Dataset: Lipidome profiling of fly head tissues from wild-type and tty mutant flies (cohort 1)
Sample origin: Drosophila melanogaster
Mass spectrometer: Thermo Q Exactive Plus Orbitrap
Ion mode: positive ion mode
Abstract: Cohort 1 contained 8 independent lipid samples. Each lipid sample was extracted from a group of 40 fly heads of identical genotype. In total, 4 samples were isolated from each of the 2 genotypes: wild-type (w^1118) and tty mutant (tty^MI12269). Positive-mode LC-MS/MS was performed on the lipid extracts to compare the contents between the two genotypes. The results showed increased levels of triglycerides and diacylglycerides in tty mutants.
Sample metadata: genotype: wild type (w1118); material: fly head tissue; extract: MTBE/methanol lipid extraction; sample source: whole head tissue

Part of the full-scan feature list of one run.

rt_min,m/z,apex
15.32,693.603,8.9e4
15.32,704.588,8.6e4
15.32,724.716,8.4e4
15.32,867.784,8.3e4
15.32,759.222,7.8e4
15.32,918.812,7.4e4
15.32,394.318,7.1e4
15.32,785.669,6.5e4
15.32,876.802,6.4e4
15.32,598.939,6.2e4
15.32,886.750,6.2e4
15.32,686.202,5.6e4
15.32,711.236,5.2e4
15.32,384.207,5.1e4
15.32,378.323,4.9e4
15.34,644.598,7.6e4
15.34,889.769,7.5e4
15.34,844.738,5.4e4
15.36,791.693,1.6e5
15.36,491.410,9.5e4
15.36,903.885,6.8e4
15.38,774.660,4.9e5
15.38,755.617,8.1e4
15.39,767.616,2.5e5
15.39,851.753,8.8e4
15.39,813.659,5.4e4
15.41,765.669,3.0e5
15.41,848.761,1.7e5
15.41,832.703,1.1e5
15.41,854.708,8.1e4
15.41,732.553,5.1e4
15.42,892.724,1.4e5
15.42,733.575,9.3e4
15.43,800.675,1.4e5
15.43,306.264,6.4e4
15.43,754.729,5.4e4
15.43,910.806,5.3e4
15.43,496.509,5.1e4
15.44,802.764,1.6e5
15.44,793.630,1.0e5
15.44,366.264,7.0e4
15.44,817.711,5.9e4
15.44,479.410,5.9e4
15.44,522.525,5.5e4
15.44,487.393,5.2e4
15.45,770.686,2.7e5
15.45,808.702,2.5e5
15.45,843.711,2.0e5
15.45,742.683,2.0e5
15.45,784.704,1.8e5
15.45,839.752,8.6e4
15.45,876.765,7.6e4
15.45,743.658,7.4e4
15.45,713.251,6.9e4
15.45,821.706,5.9e4
15.45,911.809,5.7e4
15.45,494.530,5.7e4
15.45,712.049,5.1e4
15.46,872.771,2.1e5
15.46,752.641,1.7e5
15.46,888.765,1.5e5
15.46,727.630,1.1e5
15.46,780.690,1.0e5
15.46,742.655,9.5e4
15.46,893.725,7.7e4
15.46,753.751,7.3e4
15.46,501.409,7.1e4
15.46,895.815,6.9e4
15.46,742.619,5.2e4
15.46,467.383,5.1e4
15.48,754.656,2.7e5
15.48,838.749,1.5e5
15.48,816.700,1.2e5
15.48,739.300,9.5e4
15.48,689.558,8.0e4
15.48,752.750,6.6e4
15.48,536.166,5.0e4
15.49,812.698,1.3e5
15.49,786.681,5.1e4
15.49,796.702,3.0e5
15.49,810.718,1.5e5
15.49,759.590,9.3e4
15.49,894.813,6.6e4
15.49,914.780,6.0e4
15.50,407.009,5.3e4
15.51,858.753,1.6e5
15.51,870.727,1.2e5
15.51,972.770,7.6e4
15.51,356.279,5.5e4
15.51,399.347,5.3e4
15.53,836.761,3.6e5
15.53,755.659,1.6e5
15.54,758.604,7.0e4
15.55,731.617,1.1e5
15.55,804.671,9.0e4
15.56,828.649,4.4e5
15.56,430.259,3.9e5
15.56,472.436,3.8e5
15.56,377.320,3.8e5
15.56,890.780,3.6e5
15.56,519.441,3.6e5
15.56,478.389,3.4e5
15.56,399.250,3.3e5
15.56,895.742,3.1e5
15.56,842.708,2.8e5
15.56,506.420,2.8e5
15.56,864.764,2.6e5
15.56,364.233,2.5e5
15.56,481.425,2.4e5
15.56,304.248,2.2e5
15.56,464.292,2.1e5
15.56,758.570,2.0e5
15.56,840.707,2.0e5
15.56,1162.721,1.8e5
15.56,852.766,1.7e5
15.56,853.846,1.6e5
15.56,721.634,1.6e5
15.56,809.704,1.1e5
15.56,509.456,1.1e5
15.56,459.423,1.1e5
15.56,841.691,1.1e5
15.56,384.295,1.0e5
15.56,344.157,1.0e5
15.56,609.674,9.5e4
15.56,531.889,9.5e4
15.56,830.797,8.7e4
15.56,523.463,8.3e4
15.56,497.447,8.1e4
15.56,516.427,8.0e4
15.56,738.016,7.6e4
15.56,732.589,7.5e4
15.56,765.346,7.3e4
15.56,724.790,7.1e4
15.56,548.541,6.8e4
15.56,622.975,6.7e4
15.56,973.773,6.4e4
15.57,817.611,2.0e5
15.57,729.562,1.5e5
15.57,747.648,9.5e4
15.57,732.618,9.3e4
15.57,561.916,8.7e4
15.57,445.278,7.3e4
15.57,850.749,6.7e4
15.59,878.779,1.2e5
15.59,756.686,6.1e4
15.60,806.723,3.4e5
15.60,794.686,1.8e5
15.60,891.783,1.8e5
15.60,811.623,1.1e5
15.60,820.703,9.1e4
15.60,831.799,6.4e4
15.61,339.345,1.3e5
15.61,479.393,1.1e5
15.61,451.019,8.7e4
15.61,536.957,7.6e4
15.61,785.603,7.2e4
15.61,811.720,7.0e4
15.61,508.444,5.7e4
15.61,603.441,5.7e4
15.63,690.506,5.4e4
15.64,806.686,2.6e5
15.64,383.204,1.9e5
15.64,507.441,1.9e5
15.64,840.688,1.8e5
15.64,304.248,1.7e5
15.64,920.755,1.7e5
15.64,757.633,1.6e5
15.64,388.342,1.5e5
15.64,758.634,1.4e5
15.64,856.724,1.4e5
15.64,898.755,1.3e5
15.64,832.241,1.1e5
15.64,832.700,1.0e5
15.64,774.659,9.2e4
15.64,561.916,8.4e4
15.64,400.254,8.3e4
15.64,689.558,6.9e4
15.64,545.456,6.8e4
15.64,363.227,6.3e4
15.64,796.665,6.2e4
15.64,326.253,6.2e4
15.65,828.707,4.1e5
15.65,430.888,1.4e5
15.65,534.452,1.3e5
15.65,574.491,9.4e4
15.65,823.724,8.8e4
15.65,760.587,5.5e4
15.65,784.585,5.5e4
15.65,535.472,5.0e4
15.65,732.553,4.9e4
15.66,821.663,3.4e5
15.66,716.523,3.4e5
15.66,780.672,3.3e5
15.66,836.733,2.6e5
15.66,392.287,2.0e5
15.66,783.646,1.8e5
15.66,315.123,1.8e5
15.66,848.734,1.8e5
15.66,610.184,1.7e5
15.66,782.759,1.6e5
15.66,798.718,1.5e5
15.66,497.447,1.4e5
15.66,854.851,1.3e5
15.66,308.279,1.2e5
15.66,863.752,1.1e5
15.66,608.670,1.1e5
15.66,746.570,1.1e5
15.66,916.795,9.6e4
15.66,879.785,9.2e4
15.66,366.264,7.8e4
15.66,428.891,7.3e4
15.66,821.707,6.2e4
15.66,313.273,6.2e4
15.66,378.358,6.2e4
15.67,807.690,1.6e5
15.67,495.410,5.2e4
15.68,306.264,5.5e4
15.73,749.665,2.0e5
15.73,926.815,1.3e5
15.73,798.680,1.1e5
15.74,870.738,4.2e5
15.74,744.688,3.5e5
15.74,309.227,2.5e5
15.74,807.716,2.5e5
15.74,747.637,1.5e5
15.74,758.571,1.4e5
15.74,759.574,1.4e5
15.74,766.019,1.2e5
15.74,770.686,1.2e5
15.74,307.248,1.1e5
15.74,691.564,1.1e5
15.74,402.227,1.0e5
15.74,403.232,5.9e4
15.74,520.436,4.3e5
15.74,434.311,3.7e5
15.74,458.420,3.6e5
15.74,478.389,3.4e5
15.74,862.750,2.5e5
15.74,563.916,2.1e5
15.74,591.947,1.9e5
15.74,501.374,1.8e5
15.74,473.439,1.8e5
15.74,740.523,1.7e5
15.74,787.620,1.4e5
15.74,530.443,1.4e5
15.74,758.223,1.4e5
15.74,709.578,1.4e5
15.74,564.988,1.2e5
15.74,368.264,1.2e5
15.74,534.886,1.1e5
15.74,352.305,9.5e4
15.74,382.316,8.6e4
15.74,894.803,8.3e4
15.74,549.452,8.2e4
15.74,469.403,8.1e4
15.74,622.975,8.0e4
15.74,551.560,7.7e4
15.74,400.254,7.3e4
15.74,331.209,5.7e4
15.78,824.699,2.1e5
15.78,898.762,1.8e5
15.78,866.779,1.8e5
15.78,825.736,1.6e5
15.78,797.705,8.6e4
15.80,430.259,4.2e5
15.80,464.349,1.7e5
15.80,535.884,1.7e5
15.80,767.370,1.2e5
15.80,365.320,8.2e4
15.80,356.279,6.5e4
15.81,897.756,3.9e5
15.81,533.884,3.8e5
15.81,458.420,3.4e5
15.81,523.472,3.3e5
15.81,797.741,3.1e5
15.81,892.797,3.0e5
15.81,364.233,2.9e5
15.81,714.652,2.8e5
15.81,693.582,2.7e5
15.81,406.280,2.6e5
15.81,775.681,2.1e5
15.81,473.439,2.0e5
15.81,450.333,1.9e5
15.81,650.005,1.8e5
15.81,871.741,1.8e5
15.81,880.794,1.6e5
15.81,793.417,1.6e5
15.81,764.574,1.5e5
15.81,743.542,1.5e5
15.81,684.204,1.4e5
15.81,589.948,1.4e5
15.81,814.639,1.4e5
15.81,445.278,1.4e5
15.81,823.722,1.3e5
15.81,451.018,1.3e5
15.81,838.747,1.3e5
15.81,407.045,1.2e5
15.81,393.315,1.2e5
15.81,826.713,1.2e5
15.81,502.412,1.1e5
15.81,854.800,1.1e5
15.81,507.424,1.0e5
15.81,516.427,1.0e5
15.81,813.637,9.6e4
15.81,784.723,9.5e4
15.81,717.525,8.7e4
15.81,424.363,8.6e4
15.81,306.264,7.7e4
15.81,370.201,7.6e4
15.81,611.184,7.5e4
15.81,384.295,6.9e4
15.81,378.357,6.5e4
15.81,394.352,6.1e4
15.81,857.740,2.0e5
15.81,550.556,1.6e5
15.81,894.754,1.4e5
15.81,801.696,1.4e5
15.81,918.810,1.3e5
15.81,760.587,9.6e4
15.81,432.332,9.6e4
15.81,544.458,6.6e4
15.81,432.885,6.3e4
15.83,327.008,9.9e4
15.84,849.737,6.9e4
15.84,729.561,6.2e4
15.85,538.882,1.4e5
15.85,791.995,8.2e4
15.85,895.757,8.1e4
15.85,536.475,6.4e4
15.85,380.338,6.2e4
15.86,856.738,5.1e5
15.86,500.371,4.9e5
15.86,472.436,4.8e5
15.86,444.274,4.8e5
15.86,492.405,4.2e5
15.86,379.252,4.0e5
15.86,922.770,3.9e5
15.86,594.944,3.7e5
15.86,529.440,3.5e5
15.86,515.424,3.4e5
15.86,573.488,2.8e5
15.86,501.408,2.7e5
15.86,486.355,2.5e5
15.86,785.663,2.5e5
15.86,873.773,2.4e5
15.86,566.912,2.0e5
15.86,625.969,1.8e5
15.86,479.392,1.7e5
15.86,759.646,1.6e5
15.86,836.734,1.4e5
15.86,460.363,1.4e5
15.86,509.456,1.4e5
15.86,487.393,1.4e5
15.86,534.452,1.4e5
15.86,507.441,1.2e5
15.86,599.503,1.2e5
15.86,318.191,1.2e5
15.86,760.220,1.1e5
15.86,520.444,1.1e5
15.86,746.570,1.1e5
15.86,881.797,1.1e5
15.86,802.697,1.0e5
15.86,367.336,1.0e5
15.86,548.467,9.9e4
15.86,378.323,9.9e4
15.86,450.277,8.9e4
15.86,810.791,7.6e4
15.86,561.916,7.3e4
15.86,689.559,7.3e4
15.86,380.279,6.8e4
15.86,434.882,6.3e4
15.86,547.441,5.9e4
15.86,685.204,5.8e4
15.86,656.583,5.1e4
15.88,849.694,4.0e5
15.88,850.750,2.8e5
15.88,811.680,2.5e5
15.88,786.667,1.4e5
15.88,864.762,1.0e5
15.88,865.767,9.2e4
15.88,763.681,5.1e4
15.89,598.939,1.6e5
15.89,574.491,9.8e4
15.89,931.842,9.8e4
15.89,331.209,8.2e4
15.89,848.697,7.5e4
15.89,384.295,7.0e4
15.89,910.769,7.0e4
15.89,343.263,6.7e4
15.89,736.610,6.4e4
15.89,765.578,6.2e4
15.89,478.866,4.9e4
15.93,535.472,1.3e5
15.93,363.228,5.4e4
15.94,954.849,2.9e5
15.94,773.664,2.5e5
15.94,940.833,1.7e5
15.94,848.752,1.6e5
15.94,486.356,1.1e5
15.94,837.694,1.0e5
